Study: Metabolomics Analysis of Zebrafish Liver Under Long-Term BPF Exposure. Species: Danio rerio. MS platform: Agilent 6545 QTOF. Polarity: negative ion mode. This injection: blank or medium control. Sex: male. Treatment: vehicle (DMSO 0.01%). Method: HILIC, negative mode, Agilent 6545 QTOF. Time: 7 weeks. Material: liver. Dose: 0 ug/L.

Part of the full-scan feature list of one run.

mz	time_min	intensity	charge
298.1	6.00	9.1e3	1
129.0	6.00	7.5e2	-
383.1	6.00	6.6e2	-
118.1	6.01	1.8e4	1
292.0	6.01	1.3e3	-
165.0	6.01	8.4e2	-
392.2	6.03	5.5e2	-
88.0	6.05	1.7e4	1
130.1	6.05	1.1e4	1
261.1	6.05	6.8e2	-
74.0	6.05	5.8e2	-
124.0	6.06	8.4e3	-
304.1	6.08	9.0e2	-
308.1	6.08	4.4e2	-
174.0	6.10	5.9e2	-
175.0	6.11	1.6e4	1
126.0	6.15	4.2e3	-
300.0	6.15	2.1e3	-
115.1	6.15	4.3e2	-
318.1	6.16	1.2e3	-
171.0	6.16	9.8e2	-
624.1	6.16	4.7e2	-
124.0	6.20	1.6e5	1
249.0	6.21	1.0e4	1
80.0	6.21	3.7e3	1
874.1	6.21	5.5e2	-
749.1	6.23	4.5e2	-
499.1	6.25	7.7e2	-
195.1	6.33	2.4e3	-
808.1	6.35	6.2e2	-
298.0	6.36	4.8e3	1
271.0	6.36	6.7e2	-
279.1	6.36	4.7e2	-
255.2	6.38	9.9e2	-
376.0	6.38	7.0e2	-
83.0	6.38	5.7e2	-
209.0	6.40	4.5e2	-
173.0	6.41	4.1e3	-
194.9	6.41	1.0e3	-
145.1	6.45	1.8e4	1
154.1	6.46	3.1e3	-
319.0	6.46	2.8e3	1
291.1	6.46	6.1e2	-
313.1	6.46	4.8e2	-
165.0	6.46	4.5e2	-
127.1	6.48	6.0e2	-
232.9	6.50	5.7e2	-
174.0	6.51	4.8e2	-
302.1	6.53	8.7e2	-
131.0	6.55	4.0e3	-
487.2	6.55	1.3e3	1
205.0	6.55	7.9e2	-
209.0	6.55	5.1e2	-
305.0	6.56	9.3e2	-
154.9	6.56	8.4e2	-
267.1	6.56	6.0e2	-
116.9	6.58	8.2e2	-
231.1	6.58	5.5e2	-
473.2	6.60	2.5e3	1
377.1	6.60	5.5e2	-
179.1	6.61	1.6e3	-
683.2	6.61	7.9e2	-
496.2	6.61	7.6e2	-
129.0	6.61	7.1e2	-
101.0	6.61	5.6e2	-
143.0	6.61	5.5e2	-
533.1	6.61	5.1e2	-
191.0	6.63	1.8e3	-
221.1	6.63	6.7e2	-
161.0	6.64	4.8e3	1
341.1	6.64	2.4e3	1
91.0	6.64	1.6e3	-
286.1	6.64	7.2e2	-
664.1	6.66	1.2e3	-
87.0	6.66	4.6e2	-
104.0	6.68	2.9e3	-
446.2	6.68	2.2e3	-
209.0	6.68	8.4e2	-
278.0	6.68	7.7e2	-
89.0	6.68	5.0e2	-
236.0	6.73	2.1e3	-
173.0	6.73	8.0e2	-
324.1	6.74	1.9e3	-
688.2	6.74	9.1e2	-
346.1	6.76	7.3e3	1
453.1	6.78	2.2e3	1
189.0	6.78	1.5e3	-
266.9	6.78	1.2e3	-
531.1	6.78	5.9e2	-
111.0	6.79	5.9e3	-
79.0	6.79	3.4e3	-
653.1	6.79	5.1e2	-
238.0	6.79	4.9e2	-
223.0	6.79	4.7e2	-
418.1	6.81	1.3e3	-
306.1	6.83	3.9e4	1
613.2	6.83	6.1e2	-
131.1	6.84	4.5e2	-
609.2	6.86	5.3e2	-
214.0	6.86	5.1e2	-
102.1	6.88	1.2e3	-
488.2	6.89	4.1e3	1
662.1	6.89	3.0e3	1
540.1	6.89	9.0e2	-
293.2	6.89	4.2e2	-
146.0	6.91	2.6e4	1
267.1	6.91	6.9e3	1
128.0	6.91	6.6e2	-
281.0	6.93	1.4e3	-
174.0	6.96	8.4e3	1
252.0	6.96	8.9e2	-
320.0	6.98	1.1e3	-
130.1	6.98	4.2e2	-
194.9	6.99	8.8e2	-
174.0	7.01	7.6e3	1
224.0	7.03	3.9e3	-
173.0	7.03	2.7e3	-
154.9	7.03	6.0e2	-
88.0	7.06	1.0e3	-
132.0	7.08	2.5e4	-
179.1	7.08	1.9e3	-
255.2	7.09	1.2e3	-
244.1	7.11	3.1e3	-
97.0	7.11	3.0e3	-
103.0	7.11	7.1e2	-
182.1	7.13	9.1e2	-
79.0	7.13	7.3e2	-
117.0	7.14	2.0e3	-
154.1	7.14	8.7e2	-
171.0	7.19	4.8e3	-
327.0	7.21	9.0e2	-
177.0	7.21	6.2e2	-
147.0	7.23	3.5e3	-
675.2	7.24	4.4e2	-
145.0	7.26	8.5e3	1
101.0	7.26	1.9e3	-
161.0	7.27	1.5e3	-
323.0	7.27	1.2e3	-
425.1	7.29	4.2e2	-
169.0	7.32	6.8e2	-
240.0	7.34	4.5e2	-
628.1	7.34	4.3e2	-
606.1	7.37	6.6e4	1
503.2	7.42	4.3e3	1
341.1	7.42	2.2e3	-
210.0	7.42	1.5e3	-
443.1	7.42	4.8e2	-
383.1	7.42	4.2e2	-
426.0	7.44	2.3e3	1
347.0	7.46	3.5e3	1
229.0	7.49	9.9e2	-
613.1	7.49	4.3e2	-
173.0	7.51	5.4e2	-
399.0	7.51	4.3e2	-
91.0	7.54	1.6e3	-
237.0	7.54	7.2e2	-
333.1	7.56	4.9e2	-
124.0	7.56	4.4e2	-
140.0	7.61	6.8e2	-
222.0	7.61	5.6e2	-
106.0	7.61	4.5e2	-
133.0	7.62	6.5e4	1
115.0	7.62	3.2e3	-
79.0	7.62	1.7e3	-
194.9	7.62	1.2e3	-
89.0	7.62	5.4e2	-
207.0	7.64	1.9e3	-
153.0	7.64	1.6e3	-
231.0	7.64	6.4e2	-
292.9	7.64	5.6e2	-
71.0	7.64	4.4e2	-
97.0	7.66	5.8e3	-
254.9	7.66	6.4e2	-
174.9	7.74	8.8e2	-
91.0	7.76	1.5e3	-
259.0	7.76	8.2e2	-
252.9	7.77	5.9e2	-
217.0	7.81	4.8e2	-
565.0	7.86	1.7e3	-
289.0	7.87	9.1e2	-
665.2	7.89	2.9e3	1
163.0	7.89	1.5e3	-
169.0	7.95	3.7e3	-
185.0	7.97	5.7e2	-
362.1	7.99	7.2e2	-
173.0	8.04	2.0e3	-
116.9	8.04	6.0e2	-
83.0	8.04	5.4e2	-
154.9	8.04	4.8e2	-
115.1	8.04	4.3e2	-
506.0	8.05	1.5e3	-
194.9	8.05	9.7e2	-
84.0	8.09	6.0e3	-
259.0	8.10	9.0e2	-
91.0	8.12	1.4e3	-
173.0	8.14	8.6e2	-
371.5	8.22	5.0e2	-
91.0	8.32	1.5e3	-
101.0	8.37	3.4e3	-
145.0	8.39	8.5e2	-
73.0	8.47	5.7e3	-
198.9	8.47	1.7e3	-
154.9	8.47	1.1e3	-
220.9	8.47	5.2e2	-
117.0	8.49	1.8e4	-
161.0	8.49	6.1e3	-
236.9	8.49	5.4e2	-
162.9	8.49	4.9e2	-
182.9	8.53	1.2e3	-
138.9	8.55	1.1e3	-
204.9	8.58	5.0e2	-
101.0	8.62	1.1e4	-
123.0	8.62	2.1e3	-
91.0	8.62	1.4e3	-
167.0	8.63	1.1e3	-
188.9	8.63	5.1e2	-
145.0	8.65	2.0e3	-
194.9	8.90	7.5e2	-
579.0	8.92	8.5e2	-
145.1	8.95	1.3e3	-
133.0	8.97	4.8e2	-
104.0	8.98	2.4e3	-
173.1	9.05	1.6e3	-
91.0	9.10	1.5e3	-
320.1	9.25	1.8e3	-
302.1	9.28	6.7e2	-
97.0	9.55	4.6e2	-
191.0	9.91	4.3e2	-
232.9	10.67	7.8e2	-
173.0	10.74	4.7e3	-
96.0	10.76	6.5e2	-
97.0	10.84	4.9e2	-
174.0	10.86	5.2e2	-
154.9	11.01	9.7e2	-
97.0	11.78	5.4e2	-
97.0	12.00	4.7e2	-
97.0	12.30	4.4e2	-
105.9	13.06	4.7e2	-
97.0	13.86	1.1e3	-
175.0	13.87	3.3e3	-
156.9	13.94	5.9e2	-
191.0	13.96	1.2e3	-
97.0	14.09	4.3e2	-
96.0	15.91	4.9e2	-
293.2	15.98	5.4e2	-
173.0	16.01	4.5e3	-
337.9	16.01	2.0e3	-
233.0	16.01	7.1e2	-
249.0	16.03	4.6e4	-
119.0	16.08	4.1e4	-
966.0	16.08	5.8e3	-
119.0	16.45	1.6e4	-
119.0	16.68	1.5e4	-
119.0	16.78	1.4e4	-
119.0	16.91	1.4e4	-
119.0	17.10	1.4e4	-
119.0	17.18	1.3e4	-
119.0	17.41	1.4e4	-
119.0	17.60	1.3e4	-
119.0	17.88	1.3e4	-
119.0	18.38	1.2e4	-
119.0	18.46	1.2e4	-
119.0	18.70	1.3e4	-
119.0	18.87	1.3e4	-
119.0	19.18	1.3e4	-
119.0	19.40	1.2e4	-
119.0	20.32	1.2e4	-
119.0	20.48	1.2e4	-
119.0	20.72	1.2e4	-
119.0	20.83	1.2e4	-
119.0	21.03	1.2e4	-
119.0	21.40	1.1e4	-
119.0	21.48	1.1e4	-
119.0	21.80	1.2e4	-
119.0	22.39	1.2e4	-
119.0	22.95	1.2e4	-
119.0	23.17	1.2e4	-
119.0	23.32	1.2e4	-
119.0	23.59	1.2e4	-
